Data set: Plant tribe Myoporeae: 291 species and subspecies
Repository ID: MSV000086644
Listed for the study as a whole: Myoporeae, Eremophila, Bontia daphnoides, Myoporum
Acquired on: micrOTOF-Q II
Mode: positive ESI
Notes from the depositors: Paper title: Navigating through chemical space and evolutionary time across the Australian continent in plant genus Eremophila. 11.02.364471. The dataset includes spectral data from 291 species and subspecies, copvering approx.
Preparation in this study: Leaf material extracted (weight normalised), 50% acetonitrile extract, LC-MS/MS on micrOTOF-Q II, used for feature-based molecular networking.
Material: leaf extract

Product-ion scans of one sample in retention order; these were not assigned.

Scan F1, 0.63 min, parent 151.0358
128.019 (11), 111.010 (6), 110.008 (44), 96.990 (15), 86.992 (13), 82.013 (14), 70.979 (12), 69.983 (11), 68.982 (100), 67.020 (7), 66.018 (40)

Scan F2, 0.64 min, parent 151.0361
128.019 (9), 112.006 (4), 111.010 (6), 110.009 (41), 96.988 (12), 86.993 (12), 82.014 (11), 70.979 (10), 69.983 (12), 68.982 (100), 67.019 (4), 66.018 (33)

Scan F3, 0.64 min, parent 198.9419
128.952 (11), 128.018 (15), 124.939 (13), 112.007 (15), 111.009 (10), 110.009 (33), 108.965 (9), 97.971 (5), 84.959 (100), 82.013 (4), 70.978 (6), 69.982 (6), 68.983 (11), 67.018 (5), 66.018 (8)

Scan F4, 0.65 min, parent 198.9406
124.942 (8), 112.006 (11), 111.009 (11), 110.010 (23), 108.963 (10), 98.961 (4), 84.959 (100), 68.982 (11), 67.018 (5), 66.019 (8)

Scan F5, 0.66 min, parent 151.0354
128.019 (10), 112.006 (4), 111.010 (6), 110.008 (42), 96.988 (13), 86.992 (12), 82.013 (11), 70.979 (10), 69.983 (13), 68.982 (100), 66.019 (34)

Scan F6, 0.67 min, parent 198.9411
128.019 (6), 124.940 (9), 112.006 (11), 111.011 (8), 110.008 (27), 108.962 (7), 84.959 (100), 68.981 (10), 66.019 (5)

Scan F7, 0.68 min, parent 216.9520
200.969 (17), 198.939 (5), 183.965 (7), 182.961 (12), 166.980 (5), 158.927 (10), 154.967 (8), 143.981 (4), 142.949 (5), 140.916 (7), 138.973 (13), 132.902 (5), 127.979 (5), 126.970 (9), 124.937 (8), 110.007 (13), 108.963 (14), 88.953 (7), 84.959 (100), 68.984 (5)

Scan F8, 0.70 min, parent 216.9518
200.972 (8), 198.941 (8), 182.964 (14), 158.960 (5), 158.928 (5), 154.965 (9), 140.918 (8), 138.971 (12), 126.973 (6), 125.985 (5), 108.961 (22), 96.929 (6), 88.955 (8), 86.996 (6), 84.960 (100), 69.063 (4), 68.981 (6), 66.020 (5)

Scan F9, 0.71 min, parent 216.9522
200.974 (4), 198.940 (4), 182.962 (10), 140.919 (11), 138.972 (12), 126.970 (8), 108.963 (4), 88.954 (5), 86.955 (8), 84.960 (100)

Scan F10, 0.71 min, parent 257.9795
240.086 (9), 232.929 (5), 216.948 (17), 214.917 (8), 200.941 (9), 199.941 (9), 198.940 (52), 170.938 (5), 158.927 (15), 154.948 (10), 144.908 (4), 142.950 (4), 140.918 (14), 124.941 (7), 84.960 (100), 84.080 (5)

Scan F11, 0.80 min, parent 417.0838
417.081 (100), 345.009 (8), 333.040 (7), 308.097 (5), 308.029 (6), 266.987 (5), 239.057 (6), 237.046 (7), 235.092 (7), 234.980 (6), 233.063 (22), 232.889 (6), 205.070 (21), 203.054 (7), 192.996 (5), 177.027 (7), 164.031 (5), 160.029 (6), 149.933 (7), 114.893 (11), 112.896 (13), 98.918 (6)

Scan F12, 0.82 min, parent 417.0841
417.079 (100), 381.051 (2), 350.276 (2), 321.075 (2), 253.121 (2), 248.039 (2), 239.052 (4), 237.003 (2), 234.057 (2), 233.064 (13), 220.094 (3), 219.083 (15), 206.072 (2), 205.067 (9), 203.052 (4), 181.039 (2), 173.956 (2), 163.060 (3), 143.944 (2), 91.041 (2), 66.970 (3), 50.904 (3)

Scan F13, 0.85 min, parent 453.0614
417.075 (14), 399.072 (27), 321.762 (15), 297.023 (13), 291.128 (21), 268.958 (14), 262.094 (14), 261.096 (100), 257.060 (39), 249.100 (12), 234.911 (12), 221.040 (19), 219.047 (15), 217.071 (17), 198.076 (18), 181.044 (14), 158.082 (24)

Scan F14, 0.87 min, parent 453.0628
392.149 (4), 263.070 (6), 262.101 (11), 261.183 (9), 261.094 (100), 254.141 (6), 249.082 (4), 233.920 (4), 199.012 (12), 173.070 (6), 158.083 (7), 138.090 (4), 137.058 (4), 132.099 (10), 131.067 (8), 121.069 (8)

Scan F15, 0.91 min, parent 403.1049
403.101 (100), 401.107 (51), 239.108 (3), 239.055 (5), 221.040 (3), 215.049 (5), 215.016 (9), 213.035 (3), 212.017 (4), 210.031 (6), 204.052 (3), 203.054 (9), 188.074 (3), 186.064 (3), 181.052 (3), 167.068 (3), 149.058 (5), 136.074 (3), 101.056 (4), 91.055 (3), 85.030 (3), 83.048 (3)

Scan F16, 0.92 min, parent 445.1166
445.112 (76), 387.092 (10), 386.100 (16), 385.090 (100), 367.080 (8), 281.115 (12), 254.973 (6), 252.974 (38), 132.100 (5)

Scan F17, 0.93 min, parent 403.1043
403.101 (100), 401.109 (45), 221.198 (3), 221.041 (5), 220.060 (3), 215.048 (9), 215.022 (6), 213.080 (3), 212.011 (4), 210.066 (5), 210.039 (8), 205.073 (5), 203.047 (11), 179.999 (3), 179.972 (4), 167.070 (7), 153.111 (4), 145.048 (5), 140.035 (3), 139.075 (3), 129.060 (3), 104.104 (4)

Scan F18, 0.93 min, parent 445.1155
445.111 (79), 443.201 (5), 443.152 (4), 387.089 (13), 386.098 (15), 385.426 (5), 385.089 (100), 367.073 (6), 281.111 (10), 253.977 (4), 252.974 (51), 227.113 (4), 219.024 (5), 152.071 (4), 150.956 (4), 134.077 (4)

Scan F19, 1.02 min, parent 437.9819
402.108 (18), 401.103 (40), 383.090 (16), 257.944 (19), 257.021 (28), 249.001 (43), 247.957 (16), 221.041 (31), 205.950 (17), 203.047 (76), 187.940 (100), 185.038 (20), 173.957 (21), 161.959 (27), 145.963 (17), 144.035 (20), 143.951 (76), 131.948 (24), 129.129 (19), 127.951 (18), 114.947 (16), 102.947 (38)

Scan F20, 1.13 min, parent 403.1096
401.105 (100), 302.076 (4), 265.084 (6), 222.041 (5), 219.052 (5), 218.023 (5), 215.199 (4), 210.038 (8), 205.069 (10), 204.056 (4), 203.053 (7), 185.056 (7), 167.072 (10), 163.031 (6), 145.046 (7), 85.028 (9)

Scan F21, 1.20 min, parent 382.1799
252.071 (14), 205.068 (5), 168.075 (12), 167.152 (4), 167.118 (5), 167.070 (100), 149.058 (23), 139.074 (6), 121.065 (11), 85.027 (4)

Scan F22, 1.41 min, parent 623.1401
448.094 (28), 447.093 (100), 272.065 (6), 271.060 (39)

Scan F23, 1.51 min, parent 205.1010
188.069 (7), 170.057 (17), 160.040 (7), 159.088 (17), 147.063 (4), 146.059 (100), 145.081 (5), 144.080 (27), 143.072 (20), 142.068 (17), 132.080 (23), 130.067 (7), 119.072 (6), 118.064 (58), 117.067 (10), 115.057 (6), 112.111 (4), 95.047 (4), 91.053 (9), 83.048 (6)

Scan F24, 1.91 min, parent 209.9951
209.997 (7), 183.999 (16), 183.006 (6), 182.001 (100), 174.017 (26), 167.085 (6), 149.060 (5), 147.029 (5), 139.008 (5), 106.030 (4), 93.075 (7), 91.053 (5), 81.074 (4), 78.036 (5), 73.065 (5)

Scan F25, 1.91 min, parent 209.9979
184.113 (4), 183.996 (33), 183.008 (9), 182.000 (100), 179.912 (5), 174.018 (23), 149.058 (6), 138.999 (5), 127.074 (5), 126.012 (5), 83.047 (6), 79.053 (5), 78.032 (6), 77.035 (5)

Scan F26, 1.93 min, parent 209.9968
183.998 (30), 183.000 (7), 182.000 (100), 174.020 (18), 149.059 (5), 126.009 (4), 91.045 (5), 78.035 (9)

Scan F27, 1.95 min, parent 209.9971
209.996 (13), 184.065 (6), 183.997 (44), 183.006 (12), 182.001 (100), 174.017 (23), 149.058 (5), 147.030 (6), 129.017 (5), 126.011 (8), 115.003 (4), 78.032 (12), 59.945 (4)

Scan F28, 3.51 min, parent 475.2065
163.061 (36), 146.054 (8), 145.049 (100), 127.038 (32), 115.038 (5), 109.030 (7), 97.028 (10), 91.041 (18), 85.028 (74)

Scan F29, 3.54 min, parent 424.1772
168.073 (16), 167.070 (100), 149.059 (44), 139.072 (5), 121.065 (9)

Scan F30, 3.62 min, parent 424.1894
168.071 (12), 167.071 (100), 149.060 (33), 121.067 (7), 93.070 (5)

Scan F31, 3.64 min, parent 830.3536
429.132 (5), 425.177 (9), 424.273 (7), 424.182 (64), 407.144 (4), 330.129 (25), 329.205 (4), 329.121 (100), 227.089 (8), 209.081 (5), 168.075 (5), 167.071 (69)

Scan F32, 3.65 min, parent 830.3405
425.183 (13), 424.181 (68), 331.125 (6), 330.125 (18), 329.125 (100), 209.085 (6), 168.074 (7), 167.070 (82), 149.059 (5)

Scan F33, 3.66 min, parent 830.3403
429.146 (6), 425.185 (10), 424.181 (54), 331.130 (5), 330.125 (18), 329.124 (100), 168.074 (9), 167.070 (59), 53.939 (6)

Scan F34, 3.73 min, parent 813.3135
424.181 (6), 330.122 (12), 329.120 (57), 209.084 (11), 168.072 (15), 167.071 (100), 149.059 (12)

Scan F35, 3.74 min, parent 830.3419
425.185 (12), 424.182 (64), 330.125 (17), 329.123 (100), 209.081 (6), 168.073 (6), 167.070 (73)

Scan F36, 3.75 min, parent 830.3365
425.185 (13), 424.180 (57), 330.126 (19), 329.123 (100), 227.091 (4), 209.082 (5), 168.073 (8), 167.070 (80)

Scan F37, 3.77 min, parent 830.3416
425.184 (11), 424.181 (52), 330.127 (13), 329.123 (100), 209.080 (6), 168.073 (6), 167.071 (66)

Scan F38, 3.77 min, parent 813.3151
491.174 (5), 330.126 (10), 329.124 (49), 210.080 (5), 209.081 (10), 168.073 (14), 167.070 (100), 149.061 (11)

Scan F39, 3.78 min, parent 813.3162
491.169 (5), 330.131 (8), 329.125 (47), 209.078 (8), 168.075 (9), 167.071 (100), 149.060 (15)

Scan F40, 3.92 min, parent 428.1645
267.103 (28), 266.103 (100), 248.091 (12), 158.067 (8), 146.061 (4), 141.098 (5), 135.036 (4), 134.062 (12), 127.038 (7), 109.026 (5), 97.026 (4), 86.044 (4), 85.026 (8)

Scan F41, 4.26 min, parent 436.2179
419.197 (9), 418.197 (15), 378.202 (16), 375.223 (8), 374.208 (27), 357.198 (10), 356.199 (69), 338.190 (14), 316.203 (20), 259.123 (11), 258.121 (21), 256.144 (16), 234.158 (11), 199.092 (7), 198.088 (19), 194.092 (9), 181.123 (49), 176.081 (37), 154.097 (42), 95.059 (8), 84.053 (8), 83.049 (100)

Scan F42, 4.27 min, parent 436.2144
418.192 (19), 378.199 (8), 375.208 (6), 374.205 (19), 357.198 (15), 356.195 (54), 338.182 (8), 316.200 (11), 274.154 (5), 258.123 (13), 256.144 (12), 234.154 (7), 198.088 (17), 181.123 (35), 176.086 (16), 154.097 (28), 139.110 (7), 136.077 (6), 95.060 (6), 84.052 (7), 83.048 (100), 81.071 (8)

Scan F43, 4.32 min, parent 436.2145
418.197 (9), 378.198 (9), 375.212 (7), 374.202 (22), 357.193 (15), 356.194 (55), 338.190 (7), 334.211 (7), 316.197 (23), 258.122 (22), 256.140 (10), 234.162 (7), 198.089 (16), 182.124 (11), 181.122 (37), 176.085 (19), 154.097 (21), 139.114 (5), 135.114 (6), 124.087 (8), 95.058 (8), 83.049 (100)

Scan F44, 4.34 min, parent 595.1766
578.164 (14), 577.154 (34), 560.149 (13), 559.146 (32), 542.135 (13), 541.138 (19), 529.142 (15), 523.121 (17), 499.122 (26), 481.118 (20), 475.116 (33), 458.123 (44), 457.113 (100), 445.104 (15), 440.108 (14), 439.095 (22), 427.098 (28), 421.100 (16), 409.099 (22), 379.084 (25), 355.077 (26), 337.079 (13)

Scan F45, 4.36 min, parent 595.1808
577.158 (42), 560.145 (14), 559.138 (32), 542.133 (16), 541.125 (32), 529.137 (15), 523.127 (24), 511.122 (11), 499.122 (23), 481.109 (17), 476.126 (10), 475.125 (48), 458.117 (35), 457.111 (100), 439.103 (30), 427.100 (22), 421.090 (19), 409.086 (30), 391.102 (10), 380.086 (13), 379.089 (16), 355.082 (21)

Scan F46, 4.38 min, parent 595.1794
578.160 (9), 577.153 (22), 560.146 (13), 559.145 (29), 542.140 (20), 541.145 (26), 529.133 (12), 524.127 (9), 523.124 (23), 511.116 (22), 499.123 (31), 481.122 (12), 476.151 (10), 475.122 (41), 458.116 (20), 457.115 (100), 439.103 (36), 427.102 (34), 409.092 (18), 379.083 (28), 355.077 (21), 325.069 (12)

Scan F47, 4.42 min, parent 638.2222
493.157 (12), 492.150 (37), 326.097 (4), 325.093 (37), 314.120 (6), 169.066 (9), 168.066 (100), 163.039 (49), 147.063 (15), 129.054 (18), 85.028 (14), 71.050 (5)

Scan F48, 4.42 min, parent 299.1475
182.084 (7), 175.076 (9), 156.081 (7), 155.069 (18), 145.046 (7), 141.053 (14), 137.063 (8), 132.953 (8), 125.834 (11), 124.045 (11), 123.047 (15), 113.059 (7), 101.059 (22), 99.039 (7), 98.039 (8), 97.064 (14), 97.028 (31), 85.063 (41), 85.024 (7), 84.049 (13), 83.093 (9), 83.049 (100)

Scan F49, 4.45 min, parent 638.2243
493.151 (18), 492.150 (50), 326.096 (6), 325.090 (38), 314.128 (5), 181.048 (8), 169.069 (7), 168.065 (100), 164.039 (6), 163.039 (46), 147.066 (6), 129.055 (8), 85.026 (12), 71.049 (5)

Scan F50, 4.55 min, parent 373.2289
354.253 (12), 287.123 (9), 211.167 (22), 201.121 (13), 194.167 (15), 193.159 (100), 177.090 (8), 175.145 (8), 165.163 (14), 155.103 (50), 145.047 (9), 137.097 (84), 137.060 (22), 133.103 (9), 116.064 (11), 109.102 (30), 99.042 (8), 95.084 (15), 95.049 (53), 86.093 (8), 85.030 (8), 83.050 (29)

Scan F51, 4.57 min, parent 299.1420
216.101 (5), 201.077 (11), 165.058 (9), 155.068 (24), 148.069 (6), 137.061 (13), 127.038 (9), 123.046 (13), 121.064 (7), 119.089 (5), 113.057 (9), 109.064 (5), 101.060 (7), 99.042 (5), 97.064 (12), 97.032 (16), 95.051 (7), 85.064 (24), 84.055 (5), 83.049 (100), 81.032 (8), 79.054 (5)

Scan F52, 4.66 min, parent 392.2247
334.211 (9), 316.206 (18), 249.071 (4), 236.139 (6), 234.161 (4), 229.146 (5), 218.127 (5), 194.092 (5), 181.159 (6), 181.122 (10), 163.060 (4), 155.098 (9), 154.098 (100), 145.177 (6), 136.084 (6), 127.036 (5), 124.091 (5), 115.041 (9), 95.056 (8), 86.097 (6), 85.028 (11), 83.049 (43)

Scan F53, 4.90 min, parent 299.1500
201.078 (10), 183.062 (5), 155.070 (20), 141.057 (6), 137.058 (7), 124.039 (5), 123.044 (8), 113.059 (6), 109.061 (6), 97.064 (13), 97.028 (15), 95.050 (6), 85.064 (22), 83.049 (100)

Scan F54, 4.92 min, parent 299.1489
201.076 (9), 183.064 (11), 165.052 (5), 155.071 (13), 141.055 (7), 137.060 (5), 124.042 (7), 123.046 (5), 113.061 (10), 97.062 (9), 97.028 (22), 95.049 (8), 85.064 (23), 84.053 (6), 83.049 (100)

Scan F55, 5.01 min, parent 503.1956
341.124 (8), 323.131 (6), 321.131 (8), 312.128 (5), 311.127 (9), 197.138 (4), 187.073 (8), 175.077 (13), 164.077 (12), 163.076 (100), 161.056 (11), 138.061 (7), 137.059 (36), 131.051 (11), 127.069 (10), 127.041 (5), 97.031 (5), 85.029 (13), 83.051 (5)

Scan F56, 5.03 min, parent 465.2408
303.181 (7), 205.106 (61), 188.102 (10), 187.096 (100), 170.091 (5), 169.087 (31), 151.077 (16), 147.064 (5), 109.065 (5), 85.029 (4), 83.049 (16)

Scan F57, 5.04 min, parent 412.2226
198.072 (5), 184.073 (5), 181.122 (37), 145.049 (8), 135.113 (4), 133.049 (13), 127.037 (6), 115.040 (8), 97.028 (8), 85.028 (8), 84.053 (4), 83.049 (100), 81.068 (9)

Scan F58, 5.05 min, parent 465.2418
303.183 (4), 206.114 (8), 205.107 (47), 188.099 (15), 187.097 (100), 183.063 (5), 175.060 (6), 170.089 (5), 169.087 (30), 151.072 (15), 147.064 (5), 129.055 (6), 109.060 (5), 83.049 (12), 70.065 (6)

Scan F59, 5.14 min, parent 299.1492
201.076 (15), 183.061 (5), 155.069 (30), 141.056 (11), 137.059 (8), 123.044 (10), 113.060 (9), 109.062 (5), 101.058 (8), 97.065 (8), 97.028 (23), 95.048 (7), 85.064 (30), 84.053 (8), 83.049 (100), 81.068 (7)

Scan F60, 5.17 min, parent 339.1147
321.129 (6), 178.057 (12), 177.054 (100), 149.855 (6), 145.027 (16), 99.046 (8), 85.027 (4), 83.048 (19)
